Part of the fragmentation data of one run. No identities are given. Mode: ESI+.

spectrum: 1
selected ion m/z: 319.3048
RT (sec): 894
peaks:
89.060,100
157.064,18
162.911,18
181.022,19
185.140,20
190.130,20
191.181,26
213.170,20
242.219,19
271.876,19

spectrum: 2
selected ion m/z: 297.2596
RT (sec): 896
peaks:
83.050,68
91.058,63
113.093,63
117.958,90
128.077,66
150.096,100
158.130,73
159.119,66
225.221,71
232.897,68

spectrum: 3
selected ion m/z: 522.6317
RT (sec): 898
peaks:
184.076,35
270.322,55
296.329,16
298.349,100
321.815,19
327.195,18
399.793,41
495.834,58
496.839,30
520.351,22

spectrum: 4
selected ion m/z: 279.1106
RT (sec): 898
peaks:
121.031,15
121.039,10
141.063,6
149.023,100
149.044,6
150.030,15
171.036,14
201.045,8
219.058,47
219.076,7

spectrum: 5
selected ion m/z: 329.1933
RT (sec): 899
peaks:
133.973,44
210.052,49
249.898,41
254.150,43
270.273,54
280.265,44
293.133,44
299.812,46
310.301,47
327.230,100

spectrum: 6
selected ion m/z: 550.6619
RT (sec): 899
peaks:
153.083,11
199.125,10
217.016,12
243.154,17
265.154,12
265.194,13
297.335,16
298.349,100
299.355,62
415.258,14

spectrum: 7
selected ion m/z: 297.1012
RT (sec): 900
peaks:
136.061,17
155.111,11
223.029,12
227.019,21
227.032,17
229.145,100
230.145,15
233.902,12
247.242,13
266.997,18

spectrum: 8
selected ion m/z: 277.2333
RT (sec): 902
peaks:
121.030,9
121.036,8
149.025,100
151.115,5
167.034,9
173.052,7
173.068,5
201.051,7
219.057,20
219.060,25

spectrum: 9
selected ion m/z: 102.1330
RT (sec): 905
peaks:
81.033,14
88.009,14
98.009,29
99.954,57
100.079,100

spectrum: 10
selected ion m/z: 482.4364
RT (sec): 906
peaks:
133.089,10
177.112,25
223.092,9
225.037,15
283.178,100
283.205,10
284.176,11
299.069,16
465.374,19
465.394,17

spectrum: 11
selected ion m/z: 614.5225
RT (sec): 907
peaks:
89.060,25
133.088,12
167.058,14
168.051,11
299.063,18
305.019,12
415.255,100
416.256,23
597.471,31
612.192,16

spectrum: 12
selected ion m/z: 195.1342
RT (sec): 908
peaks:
77.038,9
107.049,37
135.045,100
135.056,23
135.076,5
136.050,12
138.070,5
149.098,4
177.150,5
189.961,4

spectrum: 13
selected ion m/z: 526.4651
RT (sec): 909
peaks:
89.060,16
133.086,19
177.111,14
221.139,8
327.204,100
328.203,18
509.408,20
523.601,17
524.369,7
524.602,8

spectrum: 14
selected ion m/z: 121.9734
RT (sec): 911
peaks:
82.947,26
83.025,14
96.046,54
102.953,12
106.015,56
106.066,100
107.074,62
107.951,12
121.970,42

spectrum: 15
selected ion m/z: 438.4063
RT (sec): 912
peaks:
89.061,9
133.087,16
151.098,4
177.113,9
195.124,3
239.150,100
239.180,6
240.152,12
241.157,3
421.358,7

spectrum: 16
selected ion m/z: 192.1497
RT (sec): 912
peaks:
77.040,13
90.048,15
105.070,73
106.074,17
107.051,49
108.905,18
118.042,14
133.065,100
135.044,52
135.059,24

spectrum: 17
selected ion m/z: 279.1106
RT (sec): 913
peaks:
121.039,6
149.024,100
149.052,8
150.027,15
167.034,16
173.054,14
201.065,7
209.083,8
219.058,50
219.082,5

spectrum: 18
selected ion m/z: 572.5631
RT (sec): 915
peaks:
89.060,12
264.266,20
265.271,14
282.283,49
371.230,30
536.497,14
553.438,18
554.516,100
555.515,30
570.465,28

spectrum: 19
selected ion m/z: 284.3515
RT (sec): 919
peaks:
97.102,71
105.079,74
137.135,76
158.967,74
173.000,74
173.093,79
211.096,79
226.897,86
238.890,76
256.090,100

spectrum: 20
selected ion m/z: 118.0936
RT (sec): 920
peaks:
86.947,61
87.954,52
91.059,96
98.070,100

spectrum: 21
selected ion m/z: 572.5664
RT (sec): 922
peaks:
264.270,37
264.276,44
282.281,76
300.293,22
372.234,22
553.437,20
554.499,28
554.519,100
555.517,38
570.465,33

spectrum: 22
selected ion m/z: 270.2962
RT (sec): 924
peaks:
72.939,12
158.155,100
159.159,34
196.968,17
213.165,15
215.105,13
228.151,12
228.195,12
241.984,27
244.262,13

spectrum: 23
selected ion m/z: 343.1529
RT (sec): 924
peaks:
130.079,48
134.039,51
161.945,52
177.112,90
187.151,49
235.131,51
282.880,48
327.232,83
341.273,97
343.155,100

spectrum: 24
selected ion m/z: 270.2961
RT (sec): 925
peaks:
136.062,20
158.155,100
158.177,11
159.156,15
188.099,12
196.110,11
196.970,13
208.102,11
241.990,22
250.992,14

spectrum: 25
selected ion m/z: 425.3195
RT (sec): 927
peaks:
126.039,40
163.151,75
177.111,64
239.147,100
267.275,41
300.871,47
381.955,42
385.067,47
423.144,41
425.320,62

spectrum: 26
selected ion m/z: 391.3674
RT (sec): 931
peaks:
87.045,14
149.024,100
150.027,28
151.029,12
151.094,22
167.036,12
179.050,11
195.124,19
195.137,19
196.126,14

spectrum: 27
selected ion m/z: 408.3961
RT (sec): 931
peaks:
89.059,11
133.088,17
133.103,3
151.096,5
177.114,8
177.124,3
195.124,100
195.149,6
196.128,11
250.178,3

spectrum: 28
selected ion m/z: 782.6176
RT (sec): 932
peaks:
87.045,6
115.076,8
117.092,6
184.073,100
233.168,4
233.179,5
780.559,10
780.592,9
780.633,5
780.659,5

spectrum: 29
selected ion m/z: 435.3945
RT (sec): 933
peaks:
98.984,6
165.018,11
193.015,100
239.150,15
305.146,21
305.167,6
305.188,7
323.150,16
327.048,5
363.075,6

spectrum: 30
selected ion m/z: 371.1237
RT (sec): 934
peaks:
165.093,15
227.128,28
285.017,59
299.062,15
299.072,16
300.063,14
324.327,29
368.430,100
369.293,45
369.427,42
